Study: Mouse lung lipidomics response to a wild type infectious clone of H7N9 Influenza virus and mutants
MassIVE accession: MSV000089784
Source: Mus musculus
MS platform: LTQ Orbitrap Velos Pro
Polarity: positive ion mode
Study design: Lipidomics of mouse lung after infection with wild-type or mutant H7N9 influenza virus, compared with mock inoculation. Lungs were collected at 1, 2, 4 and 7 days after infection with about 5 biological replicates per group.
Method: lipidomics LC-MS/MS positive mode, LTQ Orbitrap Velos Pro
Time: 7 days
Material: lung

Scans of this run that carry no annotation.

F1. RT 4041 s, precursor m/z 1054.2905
25-100%: 355.0682; 299.0603; 221.0831; 149.0441; 359.0269; 281.0498; 225.0417; 239.0937; 285.0083; 341.0163; 415.0347. 5-25%: 344.9748; 167.0545; 400.9828; 429.0868; 418.9935; 207.0314. 0-5%: 326.9638; 266.9980.

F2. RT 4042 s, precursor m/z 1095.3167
25-100%: 1078.2380. 5-25%: 1079.2649; 1038.1393; 1079.9758; 1022.9730; 617.4738; 762.7806; 1035.6033; 851.8636; 922.9432; 1077.6067; 1064.2377; 1016.3313; 838.7755; 1054.0355; 921.9357; 1061.2080; 313.3913; 950.0542; 934.8850; 409.1866; 984.8010.

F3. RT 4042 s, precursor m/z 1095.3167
25-100%: 1076.9574; 1078.1184; 1059.3589. 5-25%: 966.0151; 1034.8109; 1062.9742; 1035.8536; 1006.4495; 838.0132; 767.1217; 1060.0598; 1010.7611; 1032.3658; 1008.2137; 993.8069; 1065.6787; 996.1973; 856.1018; 1009.9646; 838.7677; 1033.3606; 877.8602.

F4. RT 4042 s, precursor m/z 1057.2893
25-100%: 221.0833; 149.0441; 355.0681; 299.0605; 225.0418; 356.0691; 281.0498; 359.0268; 357.0661; 300.0608; 239.0935; 285.0081; 360.0270; 222.0835; 341.0161; 361.0244; 301.0572. 5-25%: 282.0500; 342.0164; 283.0471; 286.0081; 226.0417.

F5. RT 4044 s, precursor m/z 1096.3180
25-100%: 445.1041; 1034.3677; 1011.4810; 624.7506; 1069.5610; 912.0273; 1062.4513; 1080.1141; 995.9319; 1021.0354; 980.2708; 537.2687; 1081.7379. 5-25%: 970.0068; 560.1259.

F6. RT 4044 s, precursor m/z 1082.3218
25-100%: 1065.1747; 1066.0580; 506.4258; 995.4991; 504.1941; 1025.1921; 355.2209; 1040.2374; 1009.0917; 503.1600; 881.8223. 5-25%: 1023.8541; 1038.5426; 935.1107; 479.5011; 665.5990; 812.8567; 573.5121; 699.0389; 1021.1451; 980.5309; 1035.0968.

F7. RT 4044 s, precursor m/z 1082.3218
25-100%: 1064.2013; 355.1410; 1046.1602; 503.1957; 1065.2068; 1022.0262; 1025.5265. 5-25%: 429.2029; 1038.1837; 936.8408; 838.7305; 1020.2006; 1037.1484; 1052.8907; 577.1705; 281.1497; 1047.6646; 1023.0016; 421.3627; 914.2012; 886.0948; 947.8757.

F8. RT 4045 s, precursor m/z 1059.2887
25-100%: 149.0441; 221.0833; 357.0660; 299.0603; 355.0686; 225.0417; 301.0575; 356.0690; 281.0499; 361.0244; 239.0938; 358.0665; 300.0608; 223.0802; 283.0472; 359.0286; 222.0834; 285.0086; 287.0051; 282.0497; 151.0408; 360.0282.

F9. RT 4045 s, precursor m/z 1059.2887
25-100%: 357.0853; 355.0936; 356.0993; 358.0835; 431.1317; 281.0622; 283.0469; 505.1620; 506.1521; 432.1285; 282.0333; 430.1229; 359.0709. 5-25%: 429.1078; 343.0485; 504.1742; 1042.2386; 507.1320; 284.0477; 433.1317; 267.0078; 268.9941.

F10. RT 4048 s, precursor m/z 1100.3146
25-100%: 1040.0989; 1082.0942; 1083.2246; 1001.0892; 932.1053; 1043.8856; 838.8524; 913.2657; 719.6797; 997.0229; 837.7019; 488.3876; 697.4633; 785.7826; 266.1681; 1083.8973; 818.6949; 844.9197; 983.2296; 1068.0266. 5-25%: 775.5227; 659.7871.

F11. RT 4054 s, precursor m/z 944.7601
25-100%: 927.7983; 599.5782; 625.5739; 647.5773. 5-25%: 623.5870; 624.5613; 598.6017; 649.5648; 597.5588; 909.8060. 0-5%: 313.2182; 601.6029; 671.5786; 337.2671.

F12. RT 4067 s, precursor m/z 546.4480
25-100%: 447.4006; 529.4144; 528.5175. 5-25%: 527.6107; 486.4418; 446.6574.

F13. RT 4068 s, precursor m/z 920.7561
25-100%: 903.8352; 574.5714; 575.5637. 5-25%: 599.5718; 623.5983; 573.5648; 625.6207; 598.5823; 649.5723; 597.5496; 885.9408; 601.5809; 647.5763; 624.5675; 600.5825. 0-5%: 576.5413; 313.3167; 577.5754; 646.6244.

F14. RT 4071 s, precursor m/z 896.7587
25-100%: 879.7870. 5-25%: 878.8184; 599.5815; 601.5587; 600.5666; 574.5577; 598.5374; 575.5533; 597.5651; 861.8009; 625.6034; 602.5755; 603.5867; 573.5695; 624.5889. 0-5%: 596.5212.

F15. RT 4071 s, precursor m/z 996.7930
25-100%: 651.6108; 979.9020; 650.6008; 649.6050. 5-25%: 699.5758; 979.2698; 648.5953; 675.6266; 697.6624; 674.6173; 961.8152; 647.6312; 652.6577. 0-5%: 696.6176; 313.3071; 339.3126; 673.5645.

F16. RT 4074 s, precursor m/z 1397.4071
25-100%: 1349.5981; 1380.3844; 1341.2513; 772.6390; 737.4489. 5-25%: 849.7206; 841.9691; 1283.3267; 786.6135; 1301.2928; 1310.4976; 1348.5111; 1257.3165; 1127.3103; 1075.0687; 1381.2467; 574.5202; 1352.0750.

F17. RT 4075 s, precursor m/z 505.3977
25-100%: 487.4605; 460.3770; 447.1924. 5-25%: 283.0641; 459.4002; 445.4775; 281.0134; 488.5335; 486.5155; 417.1313; 282.1402; 442.2637; 449.5019; 407.4686; 470.3703; 443.4916; 391.3182; 427.4283; 384.2193; 463.5047; 365.3206. 0-5%: 299.1662.

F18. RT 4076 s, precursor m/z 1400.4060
25-100%: 1351.3334; 615.7734. 5-25%: 1348.5098; 1129.4050; 504.2825; 486.5521; 1142.8865; 549.5075; 567.4556; 1225.1837; 1058.0427; 1209.9990. 0-5%: 896.4177.

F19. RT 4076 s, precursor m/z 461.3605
25-100%: 289.0744; 303.1106; 141.0341; 155.0971; 307.1792; 321.2323; 99.0625. 5-25%: 85.1201; 443.3159; 148.9435; 113.1214.

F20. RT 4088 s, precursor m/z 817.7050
25-100%: 184.0459. 5-25%: 799.8044; 184.9935; 798.8081.

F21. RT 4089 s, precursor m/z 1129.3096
25-100%: 221.0833; 355.0684; 149.0442; 299.0604; 359.0272; 225.0417; 281.0499; 341.0160; 239.0939; 285.0081; 356.0687; 300.0612; 357.0657; 360.0264. 5-25%: 167.0545; 361.0256; 415.0326; 222.0839; 282.0507; 301.0574; 400.9823; 343.0142.

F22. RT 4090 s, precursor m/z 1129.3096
25-100%: 221.0831; 355.0681; 149.0441; 359.0268; 225.0417; 299.0601; 281.0500; 356.0690; 285.0081; 239.0934; 341.0161; 360.0271. 5-25%: 415.0350; 300.0600; 342.0166; 222.0831; 167.0546; 429.0866; 282.0503; 400.9821; 344.9749; 416.0359.

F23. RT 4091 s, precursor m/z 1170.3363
25-100%: 1136.1521; 1127.0785; 1153.4326; 648.8177; 1125.8514; 1032.2023; 1099.7837; 951.5845; 940.3862; 390.4305; 764.5206; 915.8516; 1093.5858; 1091.1757; 543.3633; 613.3596; 483.5196; 844.8575; 427.4286; 838.7141; 958.9614; 1114.1729.

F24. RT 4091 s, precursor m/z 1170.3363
25-100%: 1152.3239; 1109.8186; 1153.2358; 967.3665; 1027.3792; 1024.7172; 1118.1394; 940.8657; 1111.1235. 5-25%: 1081.9504; 1140.2473; 766.0051; 969.9608; 781.7164; 1052.5326; 1137.3766; 318.3710; 553.6552; 1081.1394; 1041.1899; 877.9352; 540.5547.

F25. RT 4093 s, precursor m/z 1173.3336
25-100%: 1155.2212; 1120.9076; 1058.7899; 973.1210; 1113.9390; 925.0723; 801.5682; 1036.9294; 741.7747; 1110.0714. 5-25%: 781.5917; 419.4771; 950.8781; 1055.2053; 503.2453; 756.6936; 1111.9758; 959.0370; 1156.8141; 564.4378; 896.0962; 489.5791.

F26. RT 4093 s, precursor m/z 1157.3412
25-100%: 1140.2488; 429.1469; 1041.0531; 981.0974; 860.7305; 1141.1116; 1123.4517; 1098.4130; 1074.4243; 1129.0100; 1105.2935; 1035.1583; 769.7059; 997.5759; 1082.1664; 589.7489; 430.2014; 1067.6484; 1126.0031; 1026.2476; 341.0688; 779.8204.

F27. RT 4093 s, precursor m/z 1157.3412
25-100%: 1139.2804; 355.1519; 1140.1615; 1112.4064; 1094.3049; 1063.0526; 504.1706; 1092.2061; 969.0327; 1019.8073; 1003.0455; 430.4430; 1103.2717; 1114.0834; 1072.7423; 1097.3162; 877.9714; 974.0596. 5-25%: 556.4539; 1084.5573; 1122.3259; 800.6080.

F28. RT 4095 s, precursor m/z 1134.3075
25-100%: 149.0443; 221.0832; 357.0659; 361.0251; 225.0418; 299.0605; 359.0289; 301.0577; 355.0685; 223.0802; 222.0836; 227.0382; 281.0497; 356.0692; 358.0671; 239.0936; 362.0243; 287.0054; 300.0616; 343.0145; 360.0274; 283.0463.

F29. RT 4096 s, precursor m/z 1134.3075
25-100%: 431.0683; 357.0634; 432.0826; 355.0310; 356.0760; 358.0473; 433.0955; 430.0969; 429.1119; 359.0610; 343.0080; 283.0181; 505.1038. 5-25%: 281.0775; 506.1214; 341.9833; 340.9940; 282.0307; 434.1346; 507.2039; 343.9803; 1117.2971.

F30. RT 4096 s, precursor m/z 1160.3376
25-100%: 1125.2168; 325.0380; 1116.1667; 281.0187; 1142.2695; 1069.0330; 547.2876; 343.0991; 473.1367; 1099.8435; 399.1447; 429.2364; 1079.1947; 1143.2216; 283.2041; 1107.3108; 357.0785; 327.1834; 504.1740; 430.1292; 966.8683; 1100.8809.

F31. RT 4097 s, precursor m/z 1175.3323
25-100%: 1126.5226; 1105.3821; 1157.3683; 840.2733; 1112.5785; 951.0397; 944.6075; 891.8661; 659.4343; 946.7816; 1089.7843; 562.3477; 324.2578; 540.6104; 1141.0399; 1158.2671; 630.5413; 919.5403; 1044.2563; 863.7479; 1113.3876; 547.3491.

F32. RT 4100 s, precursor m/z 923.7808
25-100%: 907.8457; 906.8710; 604.5626. 5-25%: 603.5923; 602.6581; 601.6931; 605.6519; 623.6736; 626.6172; 839.8953; 576.7870; 628.6261; 627.5977; 879.7782; 621.6073; 625.6855; 645.7148; 640.5444; 578.6066; 306.0079; 577.6599; 908.9336.

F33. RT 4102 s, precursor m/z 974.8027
25-100%: 957.9080. 5-25%: 628.6089; 627.6353; 651.6859; 629.6338; 626.6206; 652.5952; 647.6691; 677.6738; 650.7181; 957.1161; 625.6810; 676.6736; 693.5416; 653.6328; 671.6245; 939.8927; 675.6708. 0-5%: 600.6796; 645.6106; 649.7476.

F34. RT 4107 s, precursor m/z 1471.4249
25-100%: 1423.3632; 873.5568. 5-25%: 599.6212; 1454.3114; 1412.5889; 855.6251; 1428.2800; 829.1658; 1126.2194; 340.9966. 0-5%: 1442.8484; 874.3347; 899.7855; 849.8177.

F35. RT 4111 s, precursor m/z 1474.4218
25-100%: 875.6750; 873.5736. 5-25%: 872.8606; 599.6308; 857.5217; 1425.3983; 874.9591; 601.4958; 881.6342; 1217.9907; 1456.3370; 1360.5596; 1150.2406; 1055.2067; 851.6575; 1211.8877. 0-5%: 847.8158; 1424.6392; 600.5848; 1200.9691.

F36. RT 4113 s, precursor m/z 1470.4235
25-100%: 1421.4952; 1470.4026; 1085.9733. 5-25%: 953.8203; 1420.5225; 879.8406; 798.6375; 1438.1295; 1125.0961; 737.5568. 0-5%: 1085.1095.

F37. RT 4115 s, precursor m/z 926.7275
25-100%: 670.5662; 598.5905; 597.5506; 646.5787; 669.5687; 645.6261. 5-25%: 672.5652; 622.5693; 644.5522; 671.5173; 351.2382; 621.5649; 576.6754; 643.5420; 648.6755; 624.6241; 647.5240. 0-5%: 352.2999.

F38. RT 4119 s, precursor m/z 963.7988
25-100%: 946.8552; 945.7992; 635.6251; 928.8275; 903.6819. 5-25%: 659.5182; 693.6257; 780.8660; 927.9308; 707.7008; 602.5983; 601.5900; 664.6903; 947.6206; 905.0671; 663.6206; 617.7078; 647.5768; 633.5648; 645.6661; 576.8187; 905.7876.

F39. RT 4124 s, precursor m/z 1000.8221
25-100%: 983.9019; 653.6289. 5-25%: 652.6346; 651.6178; 703.6887; 650.5977; 701.6481; 982.8660; 702.6361; 965.8621; 700.7026. 0-5%: 679.7260; 678.6897.

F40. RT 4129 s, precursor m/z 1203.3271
25-100%: 221.0831; 149.0441; 299.0602; 225.0416; 355.0681; 359.0267; 281.0498; 341.0161; 239.0935; 285.0079; 356.0685; 360.0268; 415.0350; 300.0608. 5-25%: 167.0543; 344.9748; 429.0869; 282.0504; 342.0177; 222.0844; 416.0349; 400.9825.

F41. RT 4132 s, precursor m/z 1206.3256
25-100%: 431.2222; 429.1503; 355.1611; 430.1552; 505.2088; 357.0480; 356.1840; 341.1289; 503.2650; 282.1518; 432.1714; 343.0906; 281.0412; 342.1074; 506.2572; 504.1914; 327.0090; 1189.2491; 283.0244. 5-25%: 359.1427; 433.2297; 1173.4879.

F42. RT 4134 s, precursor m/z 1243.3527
25-100%: 1225.2571; 1187.0326; 942.7096. 5-25%: 1169.3904; 1205.9049; 640.3696; 1049.2009; 576.3511; 441.4444; 763.0009; 1181.4128; 968.1282; 1183.7812; 1225.9772; 321.2553.

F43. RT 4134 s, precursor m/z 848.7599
25-100%: 831.7850; 549.5225; 577.5481; 576.5514; 603.5688; 575.5457; 548.5365; 550.5612; 551.5568; 602.5659; 574.5640. 5-25%: 547.5353; 813.7979; 601.5802; 830.7933; 573.5498. 0-5%: 605.6281; 604.5704.

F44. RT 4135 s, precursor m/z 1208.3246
25-100%: 431.0383; 432.0682; 357.0151; 430.0747; 280.9530; 433.0578; 283.0741; 342.9744; 356.0667; 506.0868; 1175.3926; 358.0569; 355.0099; 505.1356; 340.9991; 429.1088; 507.0851; 1191.3505; 359.0352; 342.0220; 282.0362; 503.2338.

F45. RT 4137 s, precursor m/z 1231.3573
25-100%: 1171.1888; 1199.5382; 281.0724; 1052.0757; 415.1907; 341.1024; 772.8071; 728.3408; 933.6405. 5-25%: 383.9552.

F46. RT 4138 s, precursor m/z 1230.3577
25-100%: 1169.7382; 1025.4850; 1200.0911; 1212.0125; 1135.8798; 1197.8240; 1174.9586. 5-25%: 429.3403; 1056.3995; 293.1089; 355.2978; 1194.2732; 1129.7909; 1196.2932; 1023.8009.

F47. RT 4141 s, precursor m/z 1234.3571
25-100%: 1216.3977; 730.2821; 1189.2570. 5-25%: 712.7927; 1174.9055; 558.2852; 1193.0618; 325.0114; 1137.4844; 1217.3925; 911.9969; 986.9537; 1215.2152; 326.9205; 1136.3594; 401.2397; 281.1400; 499.4728; 1176.5463; 1199.3245; 1203.9651; 1077.9894.

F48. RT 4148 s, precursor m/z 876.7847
25-100%: 859.8484; 597.5819; 578.6155; 577.6276; 621.5956. 5-25%: 603.6033; 576.6321; 579.6212; 602.6243; 604.6224; 623.6085; 575.6335; 595.5601; 601.6281; 605.6234; 841.8542; 858.9551. 0-5%: 574.5853.

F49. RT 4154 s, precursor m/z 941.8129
25-100%: 924.0081; 661.6705. 5-25%: 881.9835; 659.6815; 882.8922; 613.7217; 685.6379; 673.7525; 609.5634; 906.0779; 643.5541; 925.0756; 884.0889; 896.0259; 611.5760; 644.7057; 923.0656; 811.4921; 599.5406; 854.0037; 878.5681; 391.2690.

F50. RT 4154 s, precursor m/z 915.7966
25-100%: 898.8229; 616.5601; 880.9288; 618.6757; 898.0022; 855.8080; 602.6075. 5-25%: 659.5400; 897.2004; 633.5132; 617.6118; 615.5923; 611.5664; 647.6149; 599.5796; 635.6667; 601.6481; 600.5603; 645.5977; 673.6598; 856.8008; 619.5548.

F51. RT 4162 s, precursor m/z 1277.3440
25-100%: 355.0417; 429.1029; 430.1014; 503.0886; 356.0226; 281.0264; 341.0352; 431.0479; 505.1051; 504.1411; 357.0573. 5-25%: 282.0096; 341.9901; 327.0031; 342.9800; 283.1298; 325.0260; 415.0292; 267.0148; 1245.3802; 1244.6007; 1261.4049.

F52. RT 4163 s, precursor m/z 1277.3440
25-100%: 429.0937; 355.0690; 503.1169; 341.0096; 281.0037; 356.0906; 430.1040; 504.1145. 5-25%: 342.0125; 282.0724; 324.9894; 1244.3224; 266.9545; 415.0204; 327.0066; 578.1649; 1260.3386. 0-5%: 264.9774; 369.1455; 295.0703; 326.0820; 577.1028.

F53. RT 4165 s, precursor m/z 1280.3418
25-100%: 355.0953; 357.0550; 429.1742; 431.1436; 430.1157; 356.1325; 341.1215; 281.0771; 505.2265; 432.1968; 504.1458; 282.1237; 342.0746; 503.1202. 5-25%: 343.0569; 283.0814; 326.0468; 507.1657; 1247.4475; 359.1916; 506.2760; 358.1570.

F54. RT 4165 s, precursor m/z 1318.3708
25-100%: 617.6196; 773.9517; 503.2732; 1021.0322; 1197.0514; 1301.3105; 1302.3124; 973.6946; 1289.5524; 437.3043; 673.9157; 684.6844; 668.4691; 1130.8364; 1041.6229; 1259.8719; 1165.6919. 5-25%: 945.0789; 329.1804; 847.9015.

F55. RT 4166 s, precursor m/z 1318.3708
25-100%: 1300.2462; 1216.3864; 1283.1152; 1258.1499; 1112.8202; 1213.4095; 935.8169; 975.8835. 5-25%: 1229.1536; 1244.1409; 1256.9442; 774.9568; 1090.0011; 1170.1536; 841.7397; 742.5638; 1260.4946; 1195.2428; 1301.5052; 1132.2039; 998.2509; 867.9927.

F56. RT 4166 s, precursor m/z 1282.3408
25-100%: 431.1816; 357.0778; 355.1416; 356.1442; 432.1216; 358.0241; 430.1964; 429.1324; 505.2388; 506.1434; 433.1672; 343.0652; 283.1288; 507.3260; 359.0507; 341.0359; 281.1136; 1249.2208. 5-25%: 1248.2372; 342.1164; 504.2398; 282.0853.

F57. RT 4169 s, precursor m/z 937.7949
25-100%: 920.8718. 5-25%: 616.5627; 604.6309; 638.5977; 603.6537; 615.5959; 640.6838; 637.6302; 920.0366; 590.6039; 650.5796; 902.8668. 0-5%: 618.6423.

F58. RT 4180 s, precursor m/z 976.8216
25-100%: 959.8833. 5-25%: 630.6554; 631.6406; 655.6520; 654.6418; 679.6553; 629.6664; 677.6440; 653.6577; 627.6479; 941.8871; 628.6240; 651.6270; 675.5950; 674.6987.

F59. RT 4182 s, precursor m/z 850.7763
25-100%: 551.5456; 550.5547; 577.5775; 579.5815; 576.5976; 578.5856; 833.8563; 605.5853; 549.5712; 604.6000. 5-25%: 575.5526; 552.5293; 603.6106.

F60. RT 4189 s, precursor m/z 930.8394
25-100%: 930.8400. 5-25%: 648.5652; 626.5930; 647.5737; 625.6078; 674.5928. 0-5%: 673.5671; 650.5708; 646.5818; 600.5845; 649.5496; 599.5698; 645.5375; 604.6287; 624.5983.

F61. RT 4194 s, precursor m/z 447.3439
25-100%: 289.1259; 141.0953; 307.1963. 5-25%: 99.1221; 149.0379.

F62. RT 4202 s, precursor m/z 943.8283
25-100%: 926.1622; 663.6229; 661.6435; 884.8203; 687.7070; 601.6770; 673.7368; 647.4173; 621.7684. 5-25%: 603.6746; 927.0067; 604.6406; 578.7411; 659.6689; 615.5972; 912.0920; 689.8533; 898.2693; 880.8026; 643.5789; 676.8859; 552.6141.

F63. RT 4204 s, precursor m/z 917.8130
25-100%: 618.6031; 900.9243; 617.6855; 882.9241. 5-25%: 602.6936; 620.6459; 604.6771; 619.5959; 900.0592; 601.6429; 603.7161; 635.5138; 647.5345; 613.7020; 899.2522; 661.7068; 616.6228; 587.5624.
